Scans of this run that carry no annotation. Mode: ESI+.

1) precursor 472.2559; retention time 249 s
mass/charge: 472.256; 177.114; 469.248; 347.169; 469.746; 470.254; 166.089
relative abundance: 100; 10; 6; 5; 5; 5; 5

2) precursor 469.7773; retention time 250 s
mass/charge: 144.077; 133.084; 177.110
relative abundance: 100; 74; 57

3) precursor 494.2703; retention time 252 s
mass/charge: 494.270; 491.764; 177.111; 144.077; 491.260
relative abundance: 100; 6; 5; 4; 4

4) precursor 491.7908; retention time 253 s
mass/charge: 144.077; 133.088
relative abundance: 100; 94

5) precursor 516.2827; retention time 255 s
mass/charge: 516.282; 144.076; 514.276; 133.087; 514.778
relative abundance: 100; 6; 6; 5; 3

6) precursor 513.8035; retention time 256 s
mass/charge: 177.113; 166.091; 133.087; 512.245
relative abundance: 100; 72; 59; 43

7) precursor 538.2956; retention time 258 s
mass/charge: 538.295; 535.284; 144.075; 177.110; 133.086; 536.301
relative abundance: 100; 6; 4; 4; 4; 4

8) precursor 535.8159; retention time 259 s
mass/charge: 133.086; 177.113; 166.091
relative abundance: 100; 87; 58

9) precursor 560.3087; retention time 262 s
mass/charge: 560.308; 144.076; 133.086
relative abundance: 100; 7; 4

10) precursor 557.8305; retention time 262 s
mass/charge: 133.087
relative abundance: 100

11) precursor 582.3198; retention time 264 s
mass/charge: 582.321; 166.091; 144.077; 580.322; 177.111; 579.314
relative abundance: 100; 7; 6; 5; 5; 4

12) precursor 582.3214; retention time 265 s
mass/charge: 582.320
relative abundance: 100

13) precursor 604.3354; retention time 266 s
mass/charge: 604.334; 177.109
relative abundance: 100; 5

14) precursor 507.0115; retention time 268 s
mass/charge: 187.100; 507.010; 395.044; 397.043; 189.098; 285.076; 505.014; 151.123; 399.041; 396.047; 287.072; 188.100; 152.127; 111.092; 190.102; 112.098; 398.049; 108.083; 172.976
relative abundance: 100; 38; 36; 34; 27; 26; 26; 26; 13; 9; 8; 6; 6; 6; 5; 5; 5; 4; 4

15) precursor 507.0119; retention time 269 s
mass/charge: 187.100; 397.043; 395.046; 507.011; 151.124; 189.097; 505.014; 285.078; 188.104; 172.976; 399.037; 398.046; 108.079; 112.101; 287.075; 396.052; 174.974; 152.127; 205.111; 111.092
relative abundance: 100; 48; 47; 39; 34; 31; 28; 27; 16; 16; 12; 9; 8; 7; 6; 6; 6; 6; 5; 4

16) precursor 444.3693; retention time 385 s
mass/charge: 307.264; 444.368; 308.268; 325.274; 245.227; 99.045; 263.236; 133.100; 109.102; 147.117; 326.280; 135.119; 175.148; 161.132; 95.084; 121.101; 119.086; 246.229; 123.118; 137.133; 211.171
relative abundance: 100; 54; 33; 22; 19; 15; 14; 8; 8; 7; 7; 6; 6; 6; 5; 5; 5; 5; 4; 4; 4

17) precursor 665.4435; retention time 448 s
mass/charge: 665.444; 357.146
relative abundance: 100; 6

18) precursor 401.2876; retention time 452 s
mass/charge: 401.287; 283.263; 284.266; 296.297; 297.303
relative abundance: 100; 47; 10; 10; 3

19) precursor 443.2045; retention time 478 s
mass/charge: 443.203; 142.939; 363.247; 283.263; 195.060; 284.262
relative abundance: 100; 19; 10; 8; 5; 3

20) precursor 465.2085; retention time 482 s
mass/charge: 385.292; 419.178; 386.297; 437.188; 401.166; 365.146; 383.157; 387.301
relative abundance: 100; 24; 24; 11; 8; 7; 5; 5

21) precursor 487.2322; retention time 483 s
mass/charge: 487.231; 419.176; 401.170; 437.188; 383.156; 365.146; 420.180; 367.284; 142.941; 407.276; 485.286; 442.189; 421.174; 402.169
relative abundance: 100; 39; 18; 17; 17; 13; 11; 10; 8; 7; 6; 5; 4; 4

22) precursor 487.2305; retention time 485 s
mass/charge: 487.231; 419.175; 383.157; 401.164; 437.186; 142.938; 365.150; 420.179; 367.281; 402.166; 438.190; 383.280; 384.159; 442.198; 366.154
relative abundance: 100; 39; 27; 17; 17; 15; 14; 11; 7; 6; 6; 5; 5; 5; 4

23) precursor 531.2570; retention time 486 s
mass/charge: 531.257; 411.309; 142.937; 451.307; 529.347
relative abundance: 100; 7; 6; 4; 4

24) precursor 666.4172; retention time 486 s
mass/charge: 666.412; 371.160; 339.156; 664.406; 188.105
relative abundance: 100; 10; 6; 6; 5

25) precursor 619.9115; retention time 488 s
mass/charge: 177.111; 333.189; 133.087; 377.214; 166.094; 188.110; 144.078
relative abundance: 100; 70; 63; 55; 47; 47; 43

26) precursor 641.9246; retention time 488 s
mass/charge: 639.406; 640.408; 133.085; 144.077
relative abundance: 100; 57; 14; 10

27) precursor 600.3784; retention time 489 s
mass/charge: 600.376; 177.110; 597.369; 333.184; 598.368; 166.091; 597.873; 221.137; 144.077
relative abundance: 100; 3; 3; 2; 2; 2; 2; 2; 2

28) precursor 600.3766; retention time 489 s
mass/charge: 600.376; 597.367; 133.086; 144.079; 166.092; 333.183; 177.113; 598.373; 597.865; 334.199; 289.162; 419.220; 221.137
relative abundance: 100; 3; 3; 2; 2; 2; 2; 1; 1; 1; 1; 1; 1

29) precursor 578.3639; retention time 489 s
mass/charge: 578.363; 133.084; 177.115; 333.191; 166.091; 144.076; 575.283; 576.287; 575.359; 575.849; 289.162; 221.139; 576.366; 377.215; 124.081
relative abundance: 100; 3; 3; 3; 2; 2; 2; 2; 2; 2; 2; 1; 1; 1; 1

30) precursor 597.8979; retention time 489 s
mass/charge: 595.381; 596.383; 333.188; 133.086; 177.113; 377.212; 144.076; 188.103; 166.089; 289.162; 175.096; 221.138
relative abundance: 100; 48; 31; 29; 22; 20; 18; 16; 14; 12; 9; 9

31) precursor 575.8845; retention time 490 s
mass/charge: 283.263; 215.128; 284.267; 177.112; 216.132; 573.451; 144.078; 133.086; 333.189; 377.215; 572.444; 285.268; 188.104; 334.198; 166.089; 146.094; 419.226; 375.201; 289.161; 463.255; 117.094; 221.135; 178.111
relative abundance: 100; 62; 49; 34; 28; 24; 22; 22; 19; 18; 16; 14; 12; 12; 11; 9; 8; 8; 8; 8; 7; 7; 7

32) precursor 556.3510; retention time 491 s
mass/charge: 556.350; 473.342; 177.111; 133.086; 553.845; 553.345; 144.076; 554.349; 333.189; 474.344; 377.216; 166.091; 399.270; 375.201; 188.103; 289.160; 265.163; 378.224; 347.164; 385.257
relative abundance: 100; 2; 2; 2; 2; 2; 2; 1; 1; 1; 1; 1; 1; 1; 1; 1; 1; 1; 1; 1

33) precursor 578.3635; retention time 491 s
mass/charge: 578.363; 177.111; 576.282; 575.281; 133.086; 575.351; 377.214; 333.189; 575.853; 576.358; 166.090; 144.076; 289.161; 221.138
relative abundance: 100; 4; 4; 4; 3; 2; 2; 2; 2; 2; 2; 1; 1; 1

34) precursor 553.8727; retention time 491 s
mass/charge: 551.354; 473.344; 133.086; 552.359; 333.188; 144.078; 177.114; 377.216; 166.090; 289.162; 474.352; 419.222; 507.277; 525.286; 443.293; 232.127; 221.141; 117.090; 335.193; 210.116
relative abundance: 100; 49; 48; 37; 28; 27; 25; 23; 20; 17; 16; 9; 8; 7; 7; 6; 6; 6; 6; 6

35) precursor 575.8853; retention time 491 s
mass/charge: 283.264; 215.127; 133.086; 284.268; 216.131; 177.112; 144.078; 573.452; 455.330; 142.945; 166.090; 333.194; 289.162; 188.104; 463.252; 285.270; 217.137; 378.214; 377.213
relative abundance: 100; 95; 70; 64; 41; 37; 34; 29; 24; 21; 20; 20; 19; 17; 17; 14; 12; 12; 12

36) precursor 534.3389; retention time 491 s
mass/charge: 534.337; 531.834; 531.330; 133.086; 532.331; 144.076; 177.113; 333.186; 289.159; 532.825; 102.067; 377.211; 166.088; 532.258; 334.195; 531.258; 221.133; 178.110; 117.092
relative abundance: 100; 5; 3; 3; 2; 2; 2; 2; 1; 1; 1; 1; 1; 1; 1; 1; 1; 1; 1

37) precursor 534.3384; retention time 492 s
mass/charge: 534.338; 531.828; 133.086; 531.325; 144.077; 177.112; 532.331; 333.190; 525.290; 188.102; 377.216; 289.164; 221.141; 375.200; 117.092
relative abundance: 100; 2; 2; 2; 2; 1; 1; 1; 1; 1; 1; 1; 1; 1; 1

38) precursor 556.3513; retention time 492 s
mass/charge: 556.350; 554.352; 473.349; 553.347; 377.214; 133.087; 553.844; 177.111; 166.090; 333.184; 144.075; 221.138; 289.166; 474.348; 399.265; 385.250; 554.848
relative abundance: 100; 3; 3; 3; 3; 3; 3; 2; 2; 2; 2; 1; 1; 1; 1; 1; 1

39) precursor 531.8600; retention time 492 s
mass/charge: 133.086; 333.189; 177.113; 166.091; 144.078; 377.215; 289.164; 221.139; 419.223; 188.102; 375.197; 525.288; 385.252; 265.162; 509.310; 277.101; 331.175; 334.196; 169.194
relative abundance: 100; 79; 71; 68; 57; 53; 45; 37; 34; 28; 26; 25; 23; 23; 20; 18; 18; 18; 17

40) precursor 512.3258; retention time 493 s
mass/charge: 512.325; 133.086; 509.313; 333.189; 509.817; 177.113; 144.077; 510.318; 289.163; 429.317; 377.214; 124.080; 375.199; 481.264; 166.090; 102.068; 510.823; 331.170; 419.224; 283.265; 334.195; 221.138; 487.808
relative abundance: 100; 3; 3; 3; 2; 2; 2; 2; 1; 1; 1; 1; 1; 1; 1; 1; 1; 1; 1; 1; 1; 1; 1

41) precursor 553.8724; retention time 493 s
mass/charge: 551.354; 552.358; 473.342; 177.110; 474.346; 133.085; 221.140; 377.214
relative abundance: 100; 42; 33; 14; 8; 7; 6; 6

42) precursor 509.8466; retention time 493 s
mass/charge: 507.329; 508.333; 133.085; 177.112; 289.164; 333.189; 144.077; 166.090; 377.214; 429.317; 233.069; 419.227; 221.141; 117.089; 385.261; 487.304; 481.260; 375.191; 178.120; 331.171
relative abundance: 100; 52; 40; 40; 34; 29; 28; 28; 24; 19; 17; 15; 15; 12; 12; 11; 10; 9; 9; 9

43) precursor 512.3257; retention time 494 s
mass/charge: 512.325; 509.816; 509.315; 133.088; 144.077; 333.191; 177.112; 283.264; 375.200; 510.321; 187.134; 377.215; 289.164; 166.089; 221.141; 510.816; 385.252; 419.225; 421.246; 481.267; 277.097
relative abundance: 100; 4; 3; 2; 2; 2; 2; 1; 1; 1; 1; 1; 1; 1; 1; 1; 1; 1; 1; 1; 1

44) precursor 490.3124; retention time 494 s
mass/charge: 490.312; 487.804; 487.302; 133.087; 177.113; 289.162; 144.077; 333.187; 377.214; 488.303; 419.172; 481.262; 365.147; 419.224; 221.140; 385.259; 401.167; 375.195; 102.067; 488.803; 334.194
relative abundance: 100; 4; 4; 3; 1; 1; 1; 1; 1; 1; 1; 1; 1; 1; 1; 1; 1; 1; 1; 1; 1

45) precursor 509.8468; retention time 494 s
mass/charge: 507.328; 508.333; 133.087; 333.188; 177.113; 289.162; 377.216; 144.078; 166.091; 221.139; 334.186; 188.102; 421.227; 233.070; 375.201; 331.171; 429.316
relative abundance: 100; 38; 20; 20; 15; 12; 11; 8; 7; 6; 6; 6; 5; 5; 5; 4; 4

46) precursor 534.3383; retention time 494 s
mass/charge: 534.337; 531.384; 531.828; 531.324; 177.112; 532.392; 333.188; 144.078; 133.085; 532.333; 490.314
relative abundance: 100; 5; 5; 4; 4; 3; 3; 3; 3; 2; 2

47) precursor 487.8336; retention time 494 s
mass/charge: 133.086; 177.113; 333.189; 289.161; 377.214; 144.077; 277.098; 166.091; 221.141; 481.263; 419.176; 375.202; 465.289; 401.167; 465.788; 233.073; 419.224; 178.112; 189.044; 365.144; 207.056; 383.156
relative abundance: 100; 71; 56; 49; 48; 41; 27; 24; 21; 21; 21; 20; 19; 18; 18; 17; 17; 16; 16; 16; 15; 14

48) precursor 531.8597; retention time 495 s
mass/charge: 177.114; 133.084; 490.307
relative abundance: 100; 82; 59

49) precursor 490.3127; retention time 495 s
mass/charge: 490.312; 487.805; 487.302; 177.112; 488.306; 133.086; 144.076; 377.215; 333.189; 481.256; 289.163; 233.070; 487.354; 488.805; 399.272; 166.090; 375.198; 419.228; 383.152; 124.080; 365.145; 419.177; 401.165; 189.042; 463.261; 321.125
relative abundance: 100; 4; 4; 2; 2; 2; 2; 2; 2; 1; 1; 1; 1; 1; 1; 1; 1; 1; 1; 1; 1; 1; 1; 1; 1; 1

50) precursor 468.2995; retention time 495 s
mass/charge: 468.298; 465.792; 133.086; 465.290; 177.112; 466.293; 333.187; 144.078; 466.796; 289.162; 377.219; 437.233; 443.277; 463.249; 221.140; 375.200; 443.776; 419.222; 233.075; 189.041; 385.257; 102.070; 166.089
relative abundance: 100; 6; 5; 5; 3; 2; 2; 2; 2; 2; 1; 1; 1; 1; 1; 1; 1; 1; 1; 1; 1; 1; 1

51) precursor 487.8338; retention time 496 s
mass/charge: 177.112; 144.076; 333.188; 133.087; 166.089; 481.262; 377.217; 465.287; 289.163; 375.202; 419.174; 243.119; 251.081; 465.785; 419.223; 221.139; 383.159; 331.173; 401.166; 233.071
relative abundance: 100; 88; 81; 78; 56; 55; 53; 41; 39; 37; 35; 33; 33; 30; 30; 29; 29; 28; 27; 27

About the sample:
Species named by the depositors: Homo sapiens
Mass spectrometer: maXis
Run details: health: no asthma; material: child mattress dust
Dataset: Mattress Dust
MassIVE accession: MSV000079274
